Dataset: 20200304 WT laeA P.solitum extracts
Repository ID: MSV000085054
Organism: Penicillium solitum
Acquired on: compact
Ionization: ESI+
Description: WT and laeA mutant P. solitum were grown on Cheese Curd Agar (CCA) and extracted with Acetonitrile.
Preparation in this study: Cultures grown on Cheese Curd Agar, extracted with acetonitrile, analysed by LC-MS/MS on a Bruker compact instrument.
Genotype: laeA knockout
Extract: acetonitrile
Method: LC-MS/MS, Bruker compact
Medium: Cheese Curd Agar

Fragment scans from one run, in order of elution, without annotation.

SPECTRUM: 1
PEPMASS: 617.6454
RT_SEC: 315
Mass  int
106.048  70
116.079  60
120.064  72
120.081  130
183.151  95
213.120  90
244.128  219
244.172  70
315.153  57
324.169  60
338.117  61
341.183  999
342.194  259
343.191  60
419.722  198
420.210  64
423.262  59
424.652  59
455.315  57
504.759  56
505.255  61
509.470  64
520.738  56
531.343  51
536.930  86
537.267  57
539.408  55
545.323  53
546.225  55
567.232  50
567.295  60
580.918  52
591.301  52
591.797  56
614.273  64
615.282  86

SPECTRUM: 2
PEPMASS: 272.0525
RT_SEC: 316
Mass  int
97.982  30
110.070  34
121.097  22
126.108  22
131.115  22
137.026  26
137.963  39
138.065  29
146.061  29
149.005  22
155.083  22
161.989  22
164.992  26
170.066  31
171.050  26
174.053  28
177.079  27
178.895  27
180.013  23
185.075  22
187.986  27
188.072  28
202.047  76
203.022  23
205.030  22
216.069  28
217.072  27
226.046  52
230.045  175
231.053  32
231.071  27
237.068  27
244.055  147
249.810  22
254.085  24
272.056  999

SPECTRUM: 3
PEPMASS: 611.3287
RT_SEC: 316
Mass  int
120.065  308
120.081  268
201.119  239
230.110  481
231.097  250
248.124  371
249.130  250
262.106  459
355.061  305
356.073  275
380.722  360
381.212  298
466.661  253
468.288  246
484.323  316
507.159  253
508.377  242
513.258  290
519.306  334
521.086  308
526.774  426
527.261  242
530.920  298
537.304  275
545.639  316
566.339  999
567.326  492
577.968  353
578.301  602
578.571  246
590.309  250
602.341  786
602.377  481
602.829  441
603.357  279
605.331  275

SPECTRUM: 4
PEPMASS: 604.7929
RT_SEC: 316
Mass  int
120.080  160
183.142  162
204.092  71
214.129  84
244.128  320
245.115  999
245.165  124
246.127  133
274.105  74
302.174  99
357.203  120
358.202  124
400.714  101
401.471  86
406.199  74
409.210  68
465.773  71
468.751  186
482.764  100
489.904  85
490.303  70
496.300  91
500.430  75
505.915  68
511.526  83
523.275  69
531.262  243
531.296  115
531.780  116
531.855  88
533.714  77
543.305  75
560.711  75
586.709  71
598.869  75
604.785  162

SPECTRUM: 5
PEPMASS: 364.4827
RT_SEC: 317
Mass  int
102.059  106
110.074  436
116.072  999
116.974  109
129.066  118
136.076  116
142.086  125
153.061  128
171.075  269
181.086  110
187.108  696
188.060  103
189.090  143
217.080  121
217.122  94
229.159  410
230.154  121
251.145  224
263.114  149
288.073  119
292.796  116
293.075  230
310.115  141
324.118  199
329.122  116
358.816  97

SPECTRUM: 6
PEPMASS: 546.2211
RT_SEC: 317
Mass  int
116.069  865
120.077  121
189.088  327
217.085  579
217.145  154
229.156  999
245.116  155
303.185  138
316.149  154
324.652  151
352.708  130
382.122  138
389.691  351
402.093  253
402.171  124
410.147  232
418.163  212
420.688  278
423.140  220
423.183  128
431.679  141
432.150  572
432.651  602
433.157  305
433.194  122
438.190  215
438.685  311
488.696  407
489.195  167
495.712  197
497.697  158
515.199  150
523.719  141
524.218  348
537.219  160
544.227  132

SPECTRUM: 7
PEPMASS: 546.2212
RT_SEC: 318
Mass  int
116.070  999
120.079  144
171.080  206
173.051  135
189.089  289
211.138  104
217.083  728
229.156  574
230.163  138
324.124  170
366.209  148
410.136  537
410.653  206
418.152  271
418.660  125
423.134  113
423.652  124
431.651  256
432.153  925
432.690  119
433.152  214
438.184  479
438.686  119
466.690  131
474.697  123
474.774  141
488.699  204
488.760  176
489.680  110
495.698  270
523.698  164
523.731  145
524.208  386
524.704  229
537.211  171
537.718  157

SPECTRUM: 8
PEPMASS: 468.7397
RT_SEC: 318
Mass  int
102.057  41
110.072  104
116.070  113
117.069  20
127.087  44
142.089  39
169.096  67
170.101  23
187.108  999
188.110  126
189.110  22
201.126  27
215.102  205
223.153  38
226.078  25
229.152  35
251.150  64
344.154  26
347.183  21
364.238  37
365.186  83
366.214  46
449.220  30
458.198  27
466.254  33

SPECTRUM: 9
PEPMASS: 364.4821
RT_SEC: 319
Mass  int
101.077  100
102.050  51
102.062  62
110.075  55
111.081  44
116.070  999
127.042  48
127.082  62
129.081  43
153.066  57
167.089  42
169.092  43
171.075  110
173.059  43
187.107  518
189.089  93
206.131  47
215.101  154
217.083  77
223.151  59
229.155  218
251.146  109
307.083  66
310.122  55
321.141  48
324.006  44
324.126  113
344.137  48
358.149  60

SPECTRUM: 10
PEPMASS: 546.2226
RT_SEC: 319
Mass  int
116.070  999
127.089  228
171.078  235
189.088  200
217.083  624
229.157  538
233.130  177
310.117  230
316.151  220
327.205  179
365.220  218
401.136  222
402.085  330
409.176  181
410.154  259
411.132  251
418.150  434
423.138  204
424.139  302
432.152  757
433.143  291
437.195  184
438.188  310
485.081  212
486.169  190
489.185  179
495.714  336
496.201  302
496.965  175
497.699  188
522.346  177
524.214  339
524.708  267
537.214  179
543.234  171
546.224  624

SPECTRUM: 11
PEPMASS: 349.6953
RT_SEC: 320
Mass  int
101.069  115
116.070  999
117.074  176
120.082  582
121.065  80
126.051  168
126.069  70
129.101  95
130.065  150
155.988  75
158.099  80
159.086  71
167.118  164
168.115  102
181.114  103
195.112  374
196.111  81
209.093  73
211.143  70
217.136  328
226.119  70
227.100  734
228.103  94
230.068  70
233.161  84
245.130  247
246.156  101
248.166  126
254.085  81
256.743  78
297.138  74
326.089  73
328.144  74
335.013  92
342.185  704
343.196  101

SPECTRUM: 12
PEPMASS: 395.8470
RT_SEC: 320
Mass  int
102.058  267
130.071  135
145.103  119
169.132  133
173.091  121
195.083  151
197.132  112
230.111  112
259.928  137
286.034  121
310.112  139
311.178  130
314.844  167
315.152  284
315.823  999
316.154  807
316.185  137
319.128  165
332.856  132
351.151  126
353.159  183
361.199  132
366.175  183
375.176  386
375.671  357
377.202  112
384.165  133
395.850  629
